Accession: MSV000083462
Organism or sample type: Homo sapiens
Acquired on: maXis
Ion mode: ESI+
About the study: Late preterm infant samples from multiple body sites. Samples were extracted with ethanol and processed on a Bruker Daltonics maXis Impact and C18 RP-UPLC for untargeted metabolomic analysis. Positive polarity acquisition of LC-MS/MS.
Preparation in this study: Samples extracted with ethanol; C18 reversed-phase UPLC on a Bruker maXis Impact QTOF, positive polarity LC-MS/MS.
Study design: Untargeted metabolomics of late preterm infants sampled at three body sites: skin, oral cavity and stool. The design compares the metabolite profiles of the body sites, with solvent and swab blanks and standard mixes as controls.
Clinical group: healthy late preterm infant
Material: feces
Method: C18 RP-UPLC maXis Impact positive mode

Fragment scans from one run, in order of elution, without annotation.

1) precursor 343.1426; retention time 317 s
85.026 523
86.028 33
93.067 28
95.081 30
97.101 37
99.042 32
105.030 977
106.034 62
107.083 29
109.098 51
117.065 30
121.097 40
123.075 32
125.091 72
133.096 35
135.112 48
141.087 28
144.096 56
145.099 68
147.071 30
149.054 46
149.091 35
161.090 28
161.129 31
163.070 999
164.073 61
181.153 56
191.102 31
197.004 30
205.113 72
209.106 28
215.018 39
235.076 35
283.178 108
289.171 42
313.059 52

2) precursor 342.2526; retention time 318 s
79.053 21
81.067 36
83.083 30
85.026 999
86.029 21
95.082 45
105.030 575
106.032 44
107.083 44
109.098 20
111.078 29
121.097 27
123.074 21
123.111 32
125.091 26
133.099 26
135.076 25
139.107 21
144.097 123
145.098 34
149.054 44
149.092 23
163.070 519
163.106 22
163.144 77
164.072 42
181.152 35
197.005 35
205.114 29
209.054 21
240.224 21
243.084 22
283.180 125
284.186 32
289.170 29
342.252 351

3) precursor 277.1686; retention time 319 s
81.067 61
91.050 59
93.070 41
95.082 74
99.077 45
105.030 76
106.081 54
107.083 129
119.081 40
121.059 39
131.084 61
133.098 42
147.111 57
231.243 54
234.177 45
256.256 40
257.259 165
274.264 205
275.189 59
275.215 48
275.269 999
277.167 645

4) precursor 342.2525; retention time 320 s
81.067 28
85.026 999
86.028 42
93.068 38
95.082 52
97.061 32
97.097 37
99.075 31
105.030 778
105.067 34
106.033 45
107.082 75
109.061 38
109.100 30
119.081 37
121.097 104
123.076 35
125.093 43
135.076 34
139.071 33
144.096 240
145.101 30
149.096 30
153.120 35
163.069 759
163.107 31
163.141 118
164.073 86
171.095 30
181.152 65
191.100 37
245.065 27
283.183 186
284.189 29
285.057 27
342.252 410

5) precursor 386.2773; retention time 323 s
67.054 39
79.053 29
81.068 42
84.079 26
85.026 859
86.030 54
93.067 34
95.083 165
103.035 42
105.029 29
107.081 36
109.097 131
110.104 24
119.081 43
121.097 36
123.077 25
123.113 59
125.090 43
133.099 36
135.074 28
135.109 30
137.092 26
144.097 161
145.043 100
147.112 31
149.056 29
149.127 33
162.105 39
163.145 39
165.157 77
167.104 24
189.156 105
229.099 132
230.108 34
309.195 46
386.277 999

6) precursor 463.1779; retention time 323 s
95.083 25
105.030 14
107.082 27
111.080 15
121.097 20
125.090 39
133.094 13
135.110 16
139.108 13
145.097 16
149.052 19
149.092 18
165.123 13
171.101 15
183.097 21
193.115 14
217.135 18
221.147 13
227.121 42
233.069 34
243.075 112
245.133 16
255.152 41
261.101 23
273.160 17
285.054 15
341.142 16
347.098 198
348.106 14
389.210 14
425.239 24
443.251 15
460.279 17
461.239 55
461.274 68
463.179 999

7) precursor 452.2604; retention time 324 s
95.081 21
121.061 21
121.098 35
123.112 18
124.072 27
125.055 25
125.090 24
131.081 28
138.050 27
140.067 27
155.103 17
159.109 20
179.102 18
193.075 21
194.111 999
195.114 137
196.124 27
199.091 26
201.152 23
211.142 18
223.140 25
227.123 26
233.106 18
239.131 125
279.199 105
285.051 18
307.192 300
308.195 68
335.187 20
381.300 35
391.198 21
449.192 22
449.236 61
450.236 42
450.269 33
452.257 76

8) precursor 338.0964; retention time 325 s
85.026 477
95.083 237
105.032 339
107.083 215
110.055 226
121.095 209
123.076 230
125.090 241
133.098 173
146.092 198
149.007 213
149.054 273
151.068 170
151.105 305
161.090 230
161.128 181
163.105 190
177.121 288
197.004 264
208.130 162
229.153 211
238.140 200
319.265 831
320.268 251
321.271 185
335.205 384
336.172 181
336.213 522
338.095 999

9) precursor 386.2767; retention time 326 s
60.080 6
67.054 27
79.051 10
81.067 100
82.071 11
83.082 69
85.026 61
93.066 10
95.082 483
96.086 33
97.098 48
99.078 8
105.042 9
107.081 7
109.097 445
110.101 28
121.095 5
123.113 145
124.116 11
129.075 11
133.097 6
144.097 144
145.044 31
145.098 8
147.110 5
163.104 6
165.158 239
166.161 20
183.168 292
184.170 35
189.156 14
207.165 8
309.199 18
327.205 47
328.209 9
386.277 999

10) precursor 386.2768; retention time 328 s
67.053 46
69.068 8
79.052 11
81.068 132
82.071 12
83.083 106
84.082 8
85.026 71
85.062 12
93.067 16
95.082 662
96.086 47
97.098 83
99.078 9
109.097 549
110.100 46
123.113 168
124.116 12
129.073 12
144.097 170
145.045 34
145.099 12
162.106 12
165.158 278
166.160 28
183.168 339
184.171 36
189.157 15
207.167 12
309.195 14
327.206 38
328.208 7
386.277 999

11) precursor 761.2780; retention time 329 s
241.125 17
287.129 12
299.129 999
300.132 234
301.139 24
409.241 11
445.211 11
457.146 27
475.156 774
476.159 213
477.159 35
583.241 11
758.288 13

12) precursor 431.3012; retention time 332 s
83.048 24
97.097 33
107.081 55
109.061 27
109.097 25
111.040 27
119.083 31
121.099 27
125.092 63
131.080 25
133.060 999
133.093 61
134.063 100
135.075 29
135.113 37
137.042 44
145.096 88
147.111 42
149.126 29
151.071 36
157.093 27
159.110 73
163.105 31
171.108 37
199.140 37
213.104 29
213.154 41
227.171 27
239.171 28
293.194 31
297.123 46
367.286 42
413.291 258
414.297 85
429.214 31
429.264 47

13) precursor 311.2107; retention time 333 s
81.067 77
83.047 35
83.084 46
91.051 53
93.067 62
95.046 86
95.083 75
97.062 50
98.969 38
105.030 456
105.065 46
107.082 92
121.097 83
123.079 36
131.081 72
133.096 116
135.112 119
137.092 81
139.073 49
139.107 59
145.098 63
147.110 34
149.055 999
149.125 41
151.108 50
155.100 37
157.094 46
159.109 40
163.062 40
163.107 37
195.091 34
197.006 40
203.095 44
275.188 44
291.190 70
309.192 125

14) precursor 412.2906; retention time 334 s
81.069 77
83.083 42
85.027 694
91.052 72
93.062 46
95.083 122
97.062 52
97.098 76
107.081 64
109.061 48
109.097 141
111.075 44
119.082 117
121.097 168
123.113 58
125.093 78
133.096 86
135.076 48
135.110 92
144.096 250
145.044 113
145.095 54
149.091 74
153.086 54
159.111 46
163.105 54
189.156 150
191.174 71
223.196 58
235.136 44
259.160 42
261.034 40
409.242 99
410.210 42
410.273 255
412.291 999

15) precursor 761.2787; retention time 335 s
241.123 38
287.129 14
299.128 999
300.132 197
301.135 25
445.220 11
457.142 32
475.155 817
476.158 218
477.161 36
585.248 12

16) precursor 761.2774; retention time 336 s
241.126 19
287.128 12
299.128 999
300.132 199
301.135 30
445.216 12
447.220 11
457.145 19
475.154 580
476.158 188
477.161 31
759.398 11

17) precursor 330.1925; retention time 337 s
81.066 17
91.051 11
95.046 23
95.082 22
97.099 27
105.030 274
105.066 13
107.082 25
109.096 25
111.076 15
119.079 14
120.086 12
121.095 23
123.074 23
125.091 45
127.108 12
133.095 17
134.090 13
135.114 13
137.092 11
141.120 11
145.093 14
149.054 999
150.057 61
151.105 32
155.100 11
161.093 14
163.106 12
171.096 13
175.106 11
189.103 15
197.006 12
215.013 18
277.205 14
294.209 11
330.192 120

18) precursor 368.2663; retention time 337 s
81.068 141
85.026 990
86.030 46
91.051 62
93.067 86
95.046 35
95.084 63
97.062 38
105.066 34
107.083 40
109.098 143
119.081 71
121.097 34
123.076 40
123.113 55
125.091 30
133.097 86
135.110 30
144.097 264
145.098 46
147.111 117
149.125 41
151.106 42
153.025 26
157.045 50
163.141 70
173.111 27
189.156 189
207.166 46
225.105 38
227.118 29
229.136 134
247.074 34
309.195 63
366.124 45
368.267 999

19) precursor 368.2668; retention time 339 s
60.081 11
67.052 17
69.069 15
79.052 16
81.068 54
85.026 999
86.029 34
91.051 23
93.067 29
95.082 67
97.061 15
103.036 12
105.067 16
107.082 26
109.061 15
109.097 63
119.081 38
121.097 20
123.076 18
123.113 62
129.073 17
133.097 53
137.091 17
144.097 196
145.101 16
147.111 31
151.106 23
157.043 32
161.127 12
163.143 41
165.157 13
189.157 82
190.160 14
207.166 34
309.196 23
368.267 536

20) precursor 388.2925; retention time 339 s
81.066 41
85.026 992
86.029 91
95.083 120
97.099 50
105.031 72
105.065 40
109.096 71
111.076 47
119.081 33
123.079 49
123.114 41
133.095 37
135.076 42
135.112 58
144.097 256
145.043 124
153.083 30
163.068 61
177.124 32
178.990 34
183.164 37
191.172 59
209.180 39
215.014 62
229.136 45
245.060 31
267.041 33
311.213 106
386.276 51
388.291 999

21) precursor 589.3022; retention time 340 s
83.083 65
97.098 175
125.091 286
133.083 69
135.076 70
139.071 97
153.086 146
157.081 146
171.096 227
175.090 126
189.106 363
213.105 352
227.120 999
228.123 111
245.131 155
261.101 106
279.148 154
285.232 114
337.091 193
349.183 63
351.176 79
365.185 94
367.163 81
369.184 67
371.203 66
379.103 128
383.193 262
384.199 94
397.209 214
397.294 69
401.203 371
402.208 73
415.221 225
553.279 111
571.300 99
587.319 119

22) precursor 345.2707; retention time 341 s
85.026 999
86.029 59
95.082 20
105.030 83
109.097 21
129.074 16
144.096 164
145.101 13
163.069 67
183.167 74
184.171 17
201.177 17
285.196 178
286.198 34
345.270 126

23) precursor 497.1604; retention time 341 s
129.048 7
133.081 10
139.067 5
147.112 6
149.054 6
150.057 8
153.079 5
157.080 5
167.096 5
194.110 8
233.070 297
234.073 41
235.079 9
261.099 25
277.057 12
305.086 19
381.015 6
381.081 329
382.086 65
383.084 9
495.246 13
497.161 999

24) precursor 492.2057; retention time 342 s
95.046 19
105.030 191
106.034 32
107.082 21
109.097 24
117.088 17
131.083 27
133.098 18
139.107 21
149.019 62
149.054 999
150.057 108
151.067 17
161.092 16
163.069 170
164.072 34
167.099 26
189.113 18
191.099 21
193.046 23
193.079 85
205.154 15
233.071 244
261.099 27
277.059 33
305.125 26
333.145 17
335.173 17
351.203 16
381.031 19
381.080 188
489.262 69
489.310 29
490.221 21
490.274 49
490.324 34

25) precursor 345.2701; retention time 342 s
85.026 999
86.029 46
95.082 19
105.030 62
109.098 14
129.074 16
144.097 141
145.099 11
163.069 48
183.168 58
285.196 134
286.200 30
345.270 84

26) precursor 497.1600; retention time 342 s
105.029 17
105.067 9
107.083 9
109.094 7
121.094 8
123.075 7
125.094 9
129.048 56
137.055 8
139.070 9
149.053 12
149.092 11
150.057 7
155.100 8
157.096 8
161.030 14
163.066 13
163.104 7
165.082 8
177.086 7
233.069 218
234.074 29
261.099 45
262.107 12
263.072 9
277.058 152
278.061 32
279.066 9
305.092 10
375.127 28
376.132 13
381.081 222
382.086 38
409.106 8
495.265 19
497.161 999

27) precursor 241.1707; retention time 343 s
77.037 42
79.050 44
81.066 68
91.051 104
93.066 62
95.046 72
105.030 999
105.068 35
106.032 56
107.081 75
117.065 46
131.084 105
133.096 52
135.110 83
149.127 37
163.071 124
164.071 58
223.117 81
224.121 79

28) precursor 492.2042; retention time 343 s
83.084 68
95.080 63
105.030 392
107.080 74
109.096 78
125.090 85
129.048 130
149.018 385
149.054 968
149.094 64
150.020 63
150.057 79
155.101 74
159.109 100
163.069 999
163.103 71
164.071 79
167.100 68
173.090 84
183.095 76
193.040 62
193.072 79
233.068 270
249.098 69
261.098 98
275.111 61
277.060 290
305.081 62
305.127 73
375.125 133
381.081 289
489.183 85
489.241 199
489.300 108
490.268 146
490.314 89

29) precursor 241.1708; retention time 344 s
77.035 38
79.052 45
81.067 70
83.045 39
91.051 90
93.066 55
95.083 66
105.030 999
106.034 37
107.081 138
111.074 44
117.065 44
121.101 52
131.082 44
133.097 95
135.112 51
149.126 63
163.070 237
215.020 37

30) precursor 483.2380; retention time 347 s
91.050 32
105.028 36
105.065 30
107.082 32
125.092 72
133.096 40
135.110 40
149.051 48
151.105 34
153.085 54
157.095 30
163.067 29
163.103 45
167.063 65
171.093 41
178.995 29
187.140 43
189.107 60
211.087 100
215.016 31
239.115 174
245.132 61
258.140 34
259.127 56
267.111 108
273.159 56
285.100 31
295.142 91
296.146 37
315.078 28
371.194 37
407.043 46
409.037 32
480.269 51
481.262 100
483.240 999

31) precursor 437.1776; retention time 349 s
81.069 31
85.026 79
93.068 50
95.083 28
121.098 32
127.110 28
135.113 24
137.093 27
149.055 52
151.104 27
159.110 55
163.108 38
165.088 42
215.016 31
225.161 25
239.117 49
241.095 24
255.199 31
263.074 34
303.112 32
371.195 41
417.320 80
434.248 35
435.259 291
437.178 999

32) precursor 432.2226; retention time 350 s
81.070 86
95.077 57
105.031 56
107.082 188
119.081 999
120.085 85
123.076 138
125.092 94
129.050 64
133.060 88
133.095 58
135.076 963
136.075 63
137.052 61
143.079 52
153.085 60
161.092 54
179.102 60
189.103 54
215.012 68
217.132 54
221.146 56
223.184 53
245.066 67
263.069 92
281.132 82
329.148 60
337.185 58
365.148 54
371.197 59
429.261 88
430.243 136
430.280 60
432.227 83

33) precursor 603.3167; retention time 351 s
97.097 112
107.080 53
125.091 412
135.076 50
143.100 37
151.069 70
153.086 169
171.095 246
172.097 42
189.105 557
190.109 62
213.104 46
227.119 999
228.122 140
245.130 148
261.099 136
277.205 54
291.183 62
323.179 36
335.206 71
337.091 40
365.122 336
366.124 58
379.198 117
397.209 656
398.214 144
399.213 36
415.219 647
416.219 165
549.290 70
567.301 182
568.304 45
585.303 111
586.312 44
601.312 116
601.350 72

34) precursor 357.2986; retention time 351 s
81.070 44
84.078 358
95.046 75
95.082 154
105.030 662
106.033 64
107.081 84
109.097 66
111.042 47
121.024 963
121.095 66
122.028 65
123.076 66
125.091 77
130.082 262
131.081 53
135.114 76
137.091 43
147.109 124
149.053 48
149.129 80
151.102 49
153.120 70
154.114 92
155.120 60
163.070 999
164.074 57
172.127 101
173.125 45
177.160 46
179.064 607
215.015 46
229.068 57
245.065 68
247.075 95
355.267 134

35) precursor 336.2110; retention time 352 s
79.051 323
89.020 349
91.052 384
95.047 266
97.097 241
105.031 580
105.067 311
130.997 308
131.084 251
133.095 266
135.074 276
145.087 282
149.009 314
149.052 730
150.057 828
151.001 289
197.005 450
205.116 263
215.017 717
229.068 330
245.063 269
247.075 584
259.075 510
259.160 450
261.089 282
285.052 723
294.228 663
318.230 304
334.231 289
336.209 999

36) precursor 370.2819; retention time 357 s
81.069 54
85.026 999
86.029 64
93.066 34
95.081 52
107.080 31
109.097 64
121.095 55
123.112 34
125.087 34
135.111 56
141.090 40
144.097 187
149.058 31
149.130 56
151.068 32
153.086 34
191.172 64
209.181 36
277.207 31
311.213 200
368.266 150
370.282 497

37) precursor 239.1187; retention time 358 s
77.037 66
79.052 39
95.045 102
105.030 999
106.034 50
163.070 242
215.016 39

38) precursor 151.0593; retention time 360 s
77.037 245
78.040 29
95.046 319
96.050 40
105.031 999
106.034 171
149.054 176

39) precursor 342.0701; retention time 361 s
77.037 37
81.032 15
93.066 16
95.046 45
95.081 23
105.030 999
106.034 74
107.081 17
109.098 21
132.969 17
135.113 28
149.054 557
150.058 53
150.979 148
163.070 153
163.108 20
164.991 15
168.990 105
176.995 45
182.968 19
186.997 14
194.965 59
195.003 108
200.977 15
212.976 185
220.981 33
230.987 64
232.986 15
238.990 187
239.991 16
256.999 30
265.003 41
267.006 16
283.017 183
284.020 30
285.021 21

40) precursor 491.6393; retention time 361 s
95.046 10
105.030 381
106.033 34
149.054 623
150.058 68
160.985 14
178.995 39
197.005 66
215.015 118
249.034 12
267.044 60
273.068 26
285.054 92
286.058 13
334.085 999
335.088 124
336.082 24
345.053 35
371.067 129
372.070 23
389.077 99
390.080 21
475.090 282
476.094 81
477.094 17
